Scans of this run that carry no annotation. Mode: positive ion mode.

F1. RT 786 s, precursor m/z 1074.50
366.140=72.7 / 657.230=96.5 / 1051.047=75.7 / 1052.258=72.8 / 1060.719=100.0

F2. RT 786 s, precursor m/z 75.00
50.021=4.6 / 51.021=2.3 / 53.002=8.9 / 53.016=3.6 / 53.040=4.7
55.052=6.6 / 56.048=9.8 / 57.055=5.6 / 59.048=100.0 / 60.043=12.6
60.082=6.3 / 61.028=21.5 / 65.038=6.5 / 69.045=9.4 / 70.064=6.8
72.081=6.2

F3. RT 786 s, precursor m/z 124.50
53.038=12.9 / 58.066=36.9 / 59.049=32.9 / 59.074=8.5 / 65.039=25.0
72.080=8.5 / 73.065=13.7 / 77.037=12.1 / 81.033=11.4 / 91.056=7.9
92.054=8.0 / 93.035=9.6 / 93.056=10.6 / 94.051=9.6 / 99.043=11.5
108.081=8.0 / 109.013=8.0 / 109.069=8.0 / 118.085=100.0 / 119.088=12.8
121.028=22.5 / 121.063=15.8

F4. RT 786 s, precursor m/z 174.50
77.039=28.9 / 81.034=36.4 / 91.056=18.5 / 93.060=25.2 / 99.045=100.0
109.099=19.3 / 112.896=28.6 / 117.063=24.6 / 127.040=84.1 / 129.072=18.1
131.085=22.1 / 133.106=18.5 / 135.047=64.6 / 149.025=57.7 / 150.027=18.6
155.104=29.3 / 158.154=25.4 / 162.109=61.2 / 163.038=22.6 / 163.072=21.5
169.056=19.6 / 170.096=52.7

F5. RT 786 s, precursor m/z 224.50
55.055=15.2 / 67.055=16.7 / 69.071=16.3 / 95.086=20.1 / 99.046=65.5
105.035=19.3 / 109.100=14.0 / 121.099=15.0 / 127.040=100.0 / 149.025=62.4
159.064=22.7 / 163.076=44.7 / 165.059=22.3 / 175.145=29.2 / 181.086=79.6
183.103=17.7 / 193.158=18.1 / 205.160=72.6 / 211.170=16.7 / 217.111=21.1
219.176=15.2 / 220.184=19.3

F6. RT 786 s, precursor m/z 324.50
60.080=3.5 / 85.028=33.0 / 86.031=2.5 / 112.893=2.5 / 114.891=2.6
133.094=2.4 / 144.101=3.5 / 145.097=3.0 / 155.142=3.1 / 177.092=2.2
257.172=17.1 / 258.176=2.1 / 285.130=2.7 / 291.117=2.5 / 309.133=2.4
311.199=2.8 / 315.213=3.2 / 316.247=100.0 / 317.249=24.3 / 318.260=4.1
320.147=2.3 / 320.295=4.7

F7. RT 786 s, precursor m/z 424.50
207.031=52.5 / 221.084=50.7 / 277.023=43.8 / 281.055=100.0 / 295.105=62.5
296.115=47.2 / 297.106=55.0 / 311.202=40.8 / 341.019=59.1 / 385.219=45.3
399.358=52.8 / 401.180=57.0 / 404.226=48.3 / 407.303=57.8 / 409.190=62.1
410.199=97.9 / 411.194=82.6 / 411.272=44.8 / 413.228=69.4 / 414.265=44.5
417.185=76.2 / 417.272=49.5

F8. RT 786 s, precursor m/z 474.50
147.067=33.8 / 221.086=45.5 / 281.054=33.8 / 295.106=24.9 / 341.019=80.3
342.021=29.2 / 343.020=23.7 / 369.127=22.6 / 429.091=54.7 / 431.094=24.4
443.152=23.9 / 445.122=100.0 / 446.128=34.8 / 447.124=27.0 / 451.208=24.9
459.175=29.5 / 459.247=23.7 / 461.189=21.6 / 463.263=24.6 / 467.209=33.3
469.196=21.8 / 471.231=38.6

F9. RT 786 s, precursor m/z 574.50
177.118=16.7 / 285.122=15.2 / 287.136=18.7 / 299.141=23.6 / 329.207=14.9
347.219=100.0 / 348.223=26.9 / 491.213=22.2 / 550.289=33.7 / 551.274=47.0
552.314=20.5 / 553.296=18.1 / 556.282=15.7 / 558.270=42.4 / 559.268=20.6
561.311=21.8 / 564.252=14.5 / 566.323=20.1 / 567.279=19.0 / 568.247=38.0
569.259=23.8 / 570.253=23.3

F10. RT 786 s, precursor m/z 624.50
221.084=24.8 / 266.996=14.9 / 281.052=17.1 / 355.066=74.6 / 356.073=17.2
414.302=24.6 / 432.311=17.7 / 585.320=14.3 / 603.223=17.0 / 607.283=14.2
608.270=17.6 / 610.183=100.0 / 611.188=55.9 / 612.186=55.0 / 613.191=22.6
613.327=15.2 / 614.186=14.7 / 615.435=16.7 / 616.415=14.2 / 617.277=14.7
618.392=18.2 / 621.392=23.7

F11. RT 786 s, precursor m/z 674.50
299.141=30.6 / 429.086=19.2 / 429.164=50.9 / 464.272=18.6 / 529.208=18.4
547.215=27.8 / 629.231=18.9 / 651.324=21.0 / 653.388=100.0 / 654.386=39.7
657.232=62.3 / 657.320=17.7 / 658.232=18.3 / 659.310=18.8 / 663.323=24.5
664.316=18.3 / 665.254=30.1 / 666.375=55.8 / 667.333=20.1 / 667.386=18.9
668.369=37.8 / 669.419=20.1

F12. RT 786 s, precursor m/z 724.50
120.083=35.3 / 129.102=26.7 / 159.092=39.8 / 499.108=23.8 / 515.108=20.2
675.874=22.5 / 701.352=31.5 / 703.225=41.7 / 703.383=18.9 / 704.249=25.1
704.430=26.9 / 705.245=39.5 / 713.228=20.7 / 715.275=23.0 / 717.387=22.2
718.267=19.9 / 719.229=100.0 / 720.244=54.3 / 720.407=27.9 / 721.216=94.6
721.376=38.3 / 722.248=24.8

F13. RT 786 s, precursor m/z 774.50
70.065=34.1 / 86.097=52.3 / 120.083=75.1 / 129.102=56.8 / 159.093=100.0
403.197=38.9 / 627.319=52.1 / 719.381=40.5 / 740.388=37.0 / 755.421=38.5
758.234=43.3 / 759.406=34.6 / 760.213=34.5 / 761.391=45.5 / 762.237=36.7
762.904=80.3 / 763.411=37.7 / 763.886=43.5 / 765.447=40.8 / 772.304=34.0

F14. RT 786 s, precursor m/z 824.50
70.066=41.6 / 86.097=60.2 / 120.081=98.9 / 129.103=81.4 / 159.091=100.0
762.900=59.2 / 798.435=42.6 / 803.429=40.6 / 804.426=63.7 / 805.416=67.2
805.672=56.9 / 806.693=41.4 / 806.845=48.2 / 807.324=57.7 / 808.365=46.8
808.473=38.0 / 808.813=36.0 / 810.455=35.4 / 813.406=41.6 / 817.105=36.2
821.416=36.3 / 822.826=35.6

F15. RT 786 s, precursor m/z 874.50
86.096=36.5 / 120.081=63.8 / 129.102=47.8 / 159.093=60.5 / 762.903=38.1
850.470=36.0 / 853.096=35.5 / 853.192=71.1 / 854.284=62.0 / 854.419=100.0
854.977=35.5 / 855.544=87.1 / 855.684=50.1 / 856.158=32.9 / 856.693=52.8
858.018=31.3 / 861.439=31.9 / 863.452=32.9 / 864.001=46.0 / 866.481=31.4
869.470=34.2 / 872.477=32.6

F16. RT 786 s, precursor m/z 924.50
120.081=23.8 / 906.703=22.3 / 908.073=100.0 / 908.265=26.7 / 908.962=22.5
909.257=42.3 / 909.361=62.7 / 909.481=32.3 / 910.356=19.6 / 910.557=32.1
910.681=38.4 / 911.212=19.6 / 911.596=27.7 / 911.867=25.1 / 912.009=23.3
912.171=42.7 / 912.526=26.4 / 913.057=25.9 / 913.293=22.4 / 913.498=24.1
913.859=22.3 / 916.031=25.4

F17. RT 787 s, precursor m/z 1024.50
1003.726=21.6 / 1003.859=27.8 / 1004.467=23.2 / 1005.078=27.9 / 1005.257=100.0
1005.413=23.6 / 1005.978=24.0 / 1006.522=60.8 / 1006.614=27.2 / 1006.689=41.8
1006.783=47.1 / 1007.242=26.3 / 1007.515=29.4 / 1007.858=31.8 / 1008.108=66.2
1008.343=40.5 / 1008.733=21.4 / 1008.958=49.6 / 1009.616=25.8 / 1010.518=30.2
1011.162=23.3 / 1011.755=23.5

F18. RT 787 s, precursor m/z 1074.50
366.135=78.7 / 657.238=64.1 / 1051.606=100.0 / 1052.566=61.1 / 1052.821=62.3
1057.759=68.0 / 1061.542=98.4 / 1065.840=64.9

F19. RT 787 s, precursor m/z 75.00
51.021=2.6 / 53.001=13.5 / 53.038=4.5 / 56.048=3.7 / 58.027=5.7
58.062=4.3 / 59.049=100.0 / 60.046=3.0 / 60.080=11.1 / 61.031=23.1
65.037=4.5 / 69.045=10.7 / 70.068=4.1

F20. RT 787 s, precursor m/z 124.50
53.038=20.6 / 55.055=17.1 / 57.068=23.2 / 58.065=42.3 / 59.049=76.1
65.039=27.0 / 72.080=21.3 / 73.064=27.7 / 77.040=18.3 / 79.050=12.0
80.052=13.0 / 81.034=24.4 / 84.959=10.6 / 91.053=13.0 / 99.042=31.2
101.062=16.7 / 103.061=22.3 / 108.080=28.2 / 109.013=27.3 / 114.091=31.2
118.084=100.0 / 121.025=14.9

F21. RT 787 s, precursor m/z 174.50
81.035=25.5 / 95.083=32.5 / 99.044=60.2 / 105.033=19.7 / 105.069=21.4
112.896=27.4 / 115.055=31.3 / 127.037=100.0 / 135.045=44.5 / 135.108=23.2
146.079=22.0 / 149.023=79.4 / 153.064=20.5 / 158.155=30.3 / 159.096=31.4
160.097=27.3 / 161.096=27.5 / 162.111=42.3 / 163.040=31.9 / 163.075=20.2
163.117=23.3 / 170.096=38.0

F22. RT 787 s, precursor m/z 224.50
81.035=15.0 / 81.070=24.7 / 95.086=33.3 / 99.044=57.7 / 105.036=15.9
117.073=15.3 / 119.088=17.3 / 127.041=100.0 / 149.024=92.0 / 159.066=31.3
163.078=47.8 / 165.058=15.3 / 175.151=32.9 / 177.051=15.4 / 181.088=65.1
183.103=17.1 / 189.116=16.5 / 193.160=18.5 / 205.162=45.9 / 211.170=19.4
219.175=17.1 / 220.182=18.2

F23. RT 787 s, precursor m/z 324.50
60.080=2.8 / 85.027=30.7 / 86.032=3.3 / 112.893=3.7 / 144.102=3.4
155.143=2.7 / 161.135=2.0 / 209.100=2.1 / 257.175=12.4 / 258.177=2.1
269.180=2.6 / 285.124=2.0 / 301.143=2.1 / 305.228=2.9 / 309.214=2.1
315.148=2.4 / 315.214=4.2 / 316.247=100.0 / 317.250=28.6 / 318.256=7.2
320.294=7.1 / 321.295=3.0

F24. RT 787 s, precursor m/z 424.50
149.025=86.7 / 185.119=50.6 / 207.032=61.2 / 277.017=38.8 / 341.020=43.2
341.245=100.0 / 407.197=62.2 / 409.187=51.6 / 409.271=42.7 / 410.103=49.3
410.164=38.6 / 411.176=60.2 / 411.216=40.9 / 412.298=43.0 / 413.190=41.2
414.186=42.9 / 414.290=99.3 / 415.252=47.6 / 417.256=49.8 / 419.258=60.4
421.234=78.6 / 422.187=39.0

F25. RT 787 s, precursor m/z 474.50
147.065=39.4 / 207.033=21.1 / 221.087=52.8 / 295.107=44.5 / 341.020=89.2
343.009=20.0 / 369.117=26.7 / 415.242=21.2 / 429.088=78.1 / 430.088=26.4
445.124=100.0 / 446.126=31.8 / 447.122=25.3 / 451.204=32.7 / 453.204=37.8
454.280=37.8 / 459.229=24.0 / 461.177=23.1 / 462.171=23.9 / 463.163=28.2
469.216=31.0 / 472.220=20.0

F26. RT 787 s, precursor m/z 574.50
285.122=24.8 / 299.139=28.1 / 347.221=100.0 / 348.226=27.4 / 387.216=25.0
403.188=32.6 / 491.222=27.2 / 550.291=70.6 / 551.300=75.3 / 553.289=32.6
555.271=48.2 / 557.263=27.4 / 558.279=49.2 / 559.266=29.2 / 561.305=31.0
563.274=49.5 / 566.288=23.7 / 567.286=50.5 / 568.239=63.4 / 569.247=51.6
570.273=41.5 / 571.346=37.6

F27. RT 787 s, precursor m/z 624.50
221.086=22.9 / 267.004=15.9 / 345.147=18.6 / 355.071=67.5 / 356.073=29.1
357.072=19.8 / 414.300=30.4 / 603.279=21.0 / 604.251=16.8 / 604.321=27.0
605.289=19.2 / 606.353=21.5 / 609.227=18.6 / 610.180=100.0 / 611.182=54.2
612.183=57.5 / 613.183=20.6 / 614.383=18.1 / 615.436=26.0 / 617.294=21.8
620.396=37.1 / 621.410=18.8

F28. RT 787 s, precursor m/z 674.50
299.141=44.5 / 366.139=27.2 / 429.100=32.3 / 429.167=86.2 / 464.290=24.2
629.230=37.3 / 647.235=27.6 / 651.280=43.0 / 653.392=100.0 / 654.397=33.9
655.311=38.7 / 655.377=24.5 / 657.235=37.2 / 658.415=24.6 / 663.266=28.1
664.306=28.9 / 665.253=47.7 / 666.389=61.4 / 667.379=45.2 / 668.396=39.2
669.197=25.6 / 669.337=24.7

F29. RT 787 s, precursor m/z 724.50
120.080=27.2 / 129.103=24.3 / 159.092=29.9 / 311.019=32.6 / 515.116=23.0
517.120=22.3 / 528.217=22.5 / 701.228=34.3 / 703.221=40.6 / 703.442=26.8
707.356=24.5 / 708.354=23.0 / 710.205=22.3 / 712.323=23.8 / 714.302=37.7
717.443=34.8 / 718.282=42.4 / 719.226=98.9 / 719.398=26.3 / 720.236=48.0
721.209=100.0 / 722.216=64.3

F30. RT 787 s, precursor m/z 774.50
70.065=48.9 / 86.097=65.0 / 120.081=100.0 / 129.103=72.4 / 159.094=96.5
217.082=36.7 / 735.382=47.3 / 740.388=35.2 / 753.388=36.5 / 755.416=35.6
756.451=33.9 / 758.241=42.4 / 761.373=38.6 / 762.049=35.8 / 762.381=35.9
762.902=52.3 / 763.064=37.7 / 763.182=37.7 / 763.421=64.0 / 764.412=49.5
766.416=45.8 / 768.438=40.8

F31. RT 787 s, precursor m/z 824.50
70.065=41.6 / 86.097=80.4 / 120.080=100.0 / 129.102=91.9 / 159.091=97.7
217.081=44.0 / 245.077=38.2 / 719.891=44.7 / 762.900=48.8 / 763.400=42.2
783.417=43.5 / 806.370=62.6 / 806.756=61.0 / 807.447=63.5 / 808.389=36.9
808.460=49.0 / 808.714=37.0 / 811.425=45.9 / 818.177=57.2 / 818.418=38.8
819.473=45.2 / 820.463=37.9

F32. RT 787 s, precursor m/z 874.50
70.065=43.3 / 86.097=50.7 / 120.081=71.7 / 129.101=50.7 / 159.091=67.2
762.901=40.9 / 763.402=42.8 / 852.456=50.9 / 853.121=100.0 / 853.225=50.2
854.255=55.8 / 854.348=64.6 / 854.452=71.3 / 855.470=40.5 / 855.676=53.1
856.257=57.1 / 856.837=79.7 / 858.094=45.4 / 858.235=49.6 / 858.607=41.2
859.497=62.3 / 861.626=42.7

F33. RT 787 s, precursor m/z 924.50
120.080=35.6 / 129.104=34.6 / 864.243=33.2 / 906.675=37.4 / 908.078=100.0
908.196=43.9 / 909.326=55.9 / 909.419=90.9 / 909.630=39.6 / 910.039=31.0
910.296=29.6 / 910.579=78.3 / 910.726=61.4 / 910.978=36.4 / 911.959=39.0
912.085=51.6 / 913.285=37.2 / 913.542=35.3 / 914.523=36.6 / 914.664=29.2
916.447=32.0 / 918.519=33.9

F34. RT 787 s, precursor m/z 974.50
366.141=11.9 / 953.428=11.9 / 956.496=13.0 / 964.053=14.1 / 969.007=18.8
969.274=21.8 / 969.385=19.7 / 970.398=22.3 / 970.618=100.0 / 970.832=13.0
970.900=12.1 / 971.379=19.1 / 971.515=31.9 / 971.830=17.6 / 971.894=12.8
971.962=16.4 / 972.052=40.7 / 972.153=50.9 / 972.305=15.6 / 972.629=12.5
972.772=14.6 / 972.853=15.7

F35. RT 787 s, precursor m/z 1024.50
1003.246=22.2 / 1003.859=31.5 / 1004.787=30.4 / 1005.230=100.0 / 1005.438=25.1
1005.584=22.9 / 1006.130=28.8 / 1006.489=30.2 / 1006.566=30.1 / 1006.664=80.6
1006.770=22.5 / 1006.885=39.1 / 1007.308=24.0 / 1008.006=28.1 / 1008.127=60.3
1008.273=35.1 / 1008.454=27.5 / 1009.520=39.4 / 1009.683=36.0 / 1010.401=26.9
1010.974=22.3 / 1011.175=24.2

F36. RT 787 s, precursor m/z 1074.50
366.139=100.0 / 657.230=99.9 / 1042.551=86.6 / 1051.100=99.5 / 1051.893=88.5
1052.094=99.7 / 1052.564=83.8 / 1053.809=96.5 / 1060.597=81.2 / 1062.786=81.1

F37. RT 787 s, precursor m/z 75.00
53.002=16.2 / 53.039=17.7 / 54.007=6.1 / 55.055=3.1 / 56.049=2.1
59.049=100.0 / 60.048=6.5 / 60.054=3.2 / 60.080=3.8 / 61.029=13.6
67.054=3.4 / 69.045=7.5 / 70.067=10.4 / 72.043=9.4 / 72.079=3.5
73.064=4.7

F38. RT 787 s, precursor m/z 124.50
57.055=6.7 / 58.066=46.8 / 59.049=40.7 / 59.072=10.2 / 65.040=21.8
69.072=11.5 / 72.078=9.9 / 73.066=9.4 / 77.039=16.6 / 80.051=6.5
81.067=6.5 / 84.962=7.4 / 91.057=10.4 / 99.047=8.0 / 101.065=13.2
107.065=10.5 / 109.013=9.9 / 114.093=8.6 / 115.058=11.8 / 118.086=100.0
121.025=20.0 / 122.097=16.9

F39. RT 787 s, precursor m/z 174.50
81.033=16.9 / 99.042=46.6 / 107.047=15.4 / 109.068=16.0 / 120.078=15.6
127.037=100.0 / 130.067=18.2 / 131.090=18.2 / 135.045=49.9 / 135.091=17.9
141.063=19.6 / 149.022=38.3 / 150.027=21.4 / 158.156=20.1 / 161.097=16.7
162.108=19.5 / 163.038=29.5 / 163.075=19.7 / 164.137=15.5 / 170.094=23.0
171.152=22.3 / 172.112=17.2

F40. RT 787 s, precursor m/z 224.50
53.037=25.8 / 57.068=30.0 / 67.053=32.0 / 81.032=38.0 / 81.067=28.5
87.042=27.8 / 93.068=28.3 / 95.085=51.8 / 99.043=100.0 / 105.032=27.6
109.098=31.9 / 127.037=99.4 / 129.068=25.4 / 149.022=65.9 / 159.065=27.6
163.076=36.7 / 165.056=37.4 / 175.146=37.4 / 181.086=81.5 / 193.156=24.6
205.159=74.7 / 220.178=25.7

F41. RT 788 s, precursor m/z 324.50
60.081=3.0 / 85.029=34.5 / 112.896=2.3 / 144.101=3.2 / 155.143=4.0
247.064=2.1 / 257.176=13.0 / 309.217=2.1 / 311.215=2.5 / 315.140=3.0
315.204=3.3 / 316.250=100.0 / 317.252=25.0 / 318.265=6.3 / 320.297=4.5

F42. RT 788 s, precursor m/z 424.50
112.896=60.0 / 149.025=50.5 / 221.090=72.9 / 281.061=61.3 / 295.100=71.1
359.256=42.7 / 371.234=45.1 / 379.181=49.4 / 385.233=62.5 / 401.142=64.1
405.258=64.2 / 407.185=51.3 / 409.248=49.3 / 410.278=62.8 / 411.253=45.4
413.268=59.0 / 415.155=68.9 / 415.242=55.7 / 416.223=55.7 / 417.242=42.1
418.311=42.1 / 421.197=100.0

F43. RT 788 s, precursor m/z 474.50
147.064=37.1 / 207.029=27.7 / 221.082=60.5 / 281.049=28.9 / 295.105=42.0
341.019=100.0 / 342.025=50.3 / 369.121=29.2 / 429.090=62.2 / 430.093=27.4
431.084=33.2 / 445.118=87.8 / 446.125=47.2 / 447.120=33.0 / 453.208=28.0
459.169=30.0 / 460.295=25.7 / 461.183=35.1 / 462.150=26.6 / 464.305=25.7
469.228=26.0 / 471.262=32.1

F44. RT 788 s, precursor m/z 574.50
285.126=22.4 / 299.138=38.3 / 347.223=100.0 / 348.233=24.7 / 403.191=32.5
491.217=25.0 / 492.220=23.4 / 550.285=50.5 / 551.297=59.8 / 552.299=40.3
555.277=47.5 / 557.273=47.0 / 558.281=30.4 / 559.294=43.9 / 561.249=21.1
562.286=26.6 / 563.252=43.9 / 563.357=29.0 / 566.314=21.2 / 568.250=53.6
569.241=24.5 / 571.273=31.6

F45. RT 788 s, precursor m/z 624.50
221.085=21.5 / 345.145=21.1 / 355.072=79.1 / 356.076=20.9 / 414.298=33.9
591.324=18.1 / 601.306=18.3 / 605.291=35.7 / 607.268=26.1 / 608.235=20.8
608.359=18.4 / 609.248=19.0 / 610.185=100.0 / 611.187=52.5 / 612.186=49.8
613.182=29.8 / 614.213=22.5 / 615.276=22.6 / 615.427=23.3 / 616.423=19.1
620.400=60.4 / 621.414=21.0

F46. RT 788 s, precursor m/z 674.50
299.140=28.9 / 366.136=23.4 / 429.093=25.5 / 429.166=65.3 / 464.285=24.9
529.212=28.8 / 629.236=30.8 / 647.235=32.4 / 649.245=31.1 / 651.296=26.3
652.434=34.4 / 653.387=100.0 / 654.386=52.6 / 655.392=34.5 / 657.248=36.4
661.314=34.6 / 662.359=23.4 / 665.225=27.1 / 666.378=40.6 / 667.362=34.8
668.410=33.0 / 669.208=26.6

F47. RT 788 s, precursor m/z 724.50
86.097=22.2 / 120.080=28.7 / 129.101=20.8 / 159.092=39.0 / 245.074=19.0
515.110=19.7 / 701.368=31.5 / 702.219=21.3 / 703.206=33.1 / 703.431=28.5
704.298=19.9 / 705.218=29.2 / 705.328=20.8 / 709.362=47.0 / 712.351=25.6
713.341=20.8 / 714.289=27.0 / 719.235=80.1 / 719.374=25.6 / 720.237=32.8
721.214=100.0 / 722.224=49.7

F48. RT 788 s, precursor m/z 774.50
70.063=44.0 / 86.095=56.6 / 120.080=100.0 / 129.101=66.7 / 130.061=38.3
159.090=95.1 / 601.225=33.9 / 675.353=34.4 / 719.376=37.3 / 719.883=38.3
731.386=32.0 / 749.393=54.3 / 755.405=35.4 / 759.234=31.6 / 762.901=55.8
763.395=87.4 / 764.409=58.6 / 765.333=40.3 / 767.363=32.7 / 768.409=42.4
771.901=44.4 / 772.408=36.6

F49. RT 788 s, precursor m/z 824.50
70.065=54.8 / 86.097=71.1 / 120.080=100.0 / 129.102=74.3 / 159.090=95.7
217.082=42.8 / 683.865=38.6 / 762.897=40.1 / 763.406=61.2 / 803.339=47.9
804.301=59.2 / 804.426=45.7 / 805.116=48.7 / 805.425=78.8 / 805.664=66.0
807.936=49.6 / 808.514=43.6 / 809.337=46.6 / 810.441=51.0 / 811.413=40.6
814.355=39.9 / 819.438=40.8

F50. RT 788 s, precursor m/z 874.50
86.097=43.2 / 120.082=77.1 / 129.103=73.0 / 159.093=79.0 / 217.084=42.9
762.909=65.9 / 763.399=42.2 / 827.434=41.0 / 852.488=52.2 / 852.641=43.9
853.080=76.0 / 853.201=69.0 / 854.335=100.0 / 854.448=80.2 / 855.203=62.1
855.473=60.3 / 855.598=66.2 / 855.754=49.3 / 856.748=55.9 / 856.898=62.9
859.436=73.3 / 864.501=49.8

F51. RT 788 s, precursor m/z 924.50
120.082=29.0 / 159.093=31.1 / 907.998=35.8 / 908.140=69.1 / 908.869=29.6
909.085=32.1 / 909.358=100.0 / 909.460=67.1 / 909.576=30.5 / 910.048=34.5
910.563=63.4 / 910.713=68.8 / 910.780=28.9 / 910.870=33.3 / 911.724=31.7
911.912=30.5 / 912.018=52.3 / 912.149=35.2 / 912.789=48.3 / 913.337=40.0
914.043=63.8 / 915.976=28.5

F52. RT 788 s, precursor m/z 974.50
366.142=26.3 / 953.492=26.1 / 968.972=32.6 / 969.236=55.3 / 969.480=50.7
969.905=27.6 / 970.448=52.4 / 970.591=88.9 / 970.737=100.0 / 971.058=33.5
971.312=40.2 / 971.451=30.2 / 971.614=26.4 / 971.811=40.2 / 971.947=90.5
972.055=68.7 / 972.194=36.8 / 972.326=33.2 / 972.420=25.7 / 972.623=34.8
972.764=33.5 / 972.903=39.0

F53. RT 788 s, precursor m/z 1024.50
366.139=21.9 / 1004.581=33.9 / 1005.132=35.1 / 1005.265=41.6 / 1005.401=39.8
1005.918=20.6 / 1006.146=53.9 / 1006.665=100.0 / 1006.806=51.9 / 1006.991=21.8
1007.545=31.5 / 1008.104=34.6 / 1008.224=33.5 / 1008.378=22.1 / 1008.482=23.8
1008.927=21.5 / 1009.467=21.1 / 1009.652=50.7 / 1009.813=21.8 / 1010.418=22.9
1010.578=20.0 / 1011.807=19.3

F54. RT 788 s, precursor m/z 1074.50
366.137=90.6 / 1051.405=94.5 / 1052.810=100.0 / 1062.572=80.7 / 1064.016=83.6
1064.509=85.1

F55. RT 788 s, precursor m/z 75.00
50.012=3.9 / 51.021=4.0 / 53.002=8.2 / 53.040=10.7 / 55.056=4.7
58.064=6.6 / 59.049=100.0 / 60.052=11.7 / 60.080=6.5 / 61.029=9.8
69.045=10.5 / 70.067=3.5 / 72.082=4.8

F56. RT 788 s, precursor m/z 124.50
53.038=20.3 / 58.065=43.5 / 59.050=78.5 / 59.072=22.4 / 65.039=24.0
69.070=15.4 / 70.066=17.1 / 73.066=27.0 / 77.040=16.3 / 78.033=9.8
79.057=13.2 / 81.067=28.4 / 83.061=11.7 / 91.053=23.0 / 93.056=9.9
100.076=9.2 / 103.058=13.2 / 114.097=11.8 / 118.088=100.0 / 119.069=17.2
121.029=14.3 / 121.090=12.3

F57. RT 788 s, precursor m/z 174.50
53.038=56.9 / 65.038=55.3 / 77.037=100.0 / 78.039=26.9 / 84.957=30.9
88.022=38.6 / 91.055=42.7 / 93.058=49.0 / 95.082=29.5 / 99.044=58.7
105.067=39.1 / 107.047=52.5 / 115.054=47.6 / 117.063=53.2 / 127.037=62.7
145.074=28.8 / 149.024=64.1 / 150.027=25.3 / 154.123=31.3 / 158.099=25.9
160.105=32.0 / 163.038=24.4

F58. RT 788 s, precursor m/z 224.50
55.052=21.0 / 67.052=19.9 / 81.068=27.1 / 95.084=51.4 / 99.042=68.2
105.031=20.1 / 109.099=24.5 / 119.084=17.9 / 127.037=85.0 / 149.022=100.0
157.084=25.8 / 159.064=29.1 / 163.077=33.9 / 165.052=18.4 / 175.147=44.9
181.084=66.8 / 193.158=18.4 / 205.157=63.9 / 206.158=26.1 / 217.107=19.5
220.184=22.2 / 222.112=17.1

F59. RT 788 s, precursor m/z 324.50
85.029=32.5 / 112.897=2.7 / 155.144=3.1 / 165.093=3.1 / 257.177=13.5
258.179=2.5 / 269.130=2.2 / 285.139=2.3 / 307.246=2.4 / 311.178=2.3
311.219=2.4 / 315.151=2.3 / 315.217=4.1 / 315.257=3.0 / 316.250=100.0
317.113=2.4 / 317.254=25.9 / 318.266=6.5 / 320.294=5.1

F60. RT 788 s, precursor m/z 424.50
112.896=45.5 / 221.089=38.4 / 295.106=90.4 / 341.015=51.6 / 353.244=68.3
369.116=43.3 / 389.273=61.3 / 401.177=68.5 / 403.173=56.1 / 403.244=49.5
407.185=47.4 / 409.195=100.0 / 411.252=47.7 / 412.237=43.6 / 413.168=69.7
413.226=39.3 / 413.295=45.7 / 414.283=97.9 / 415.155=39.0 / 416.208=52.1
417.217=78.6 / 421.230=42.0

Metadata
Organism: Homo sapiens
Mass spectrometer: TripleTOF 5600+
Material: serum
Method: SWATH positive mode
Clinical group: NASH without carcinoma
Dataset: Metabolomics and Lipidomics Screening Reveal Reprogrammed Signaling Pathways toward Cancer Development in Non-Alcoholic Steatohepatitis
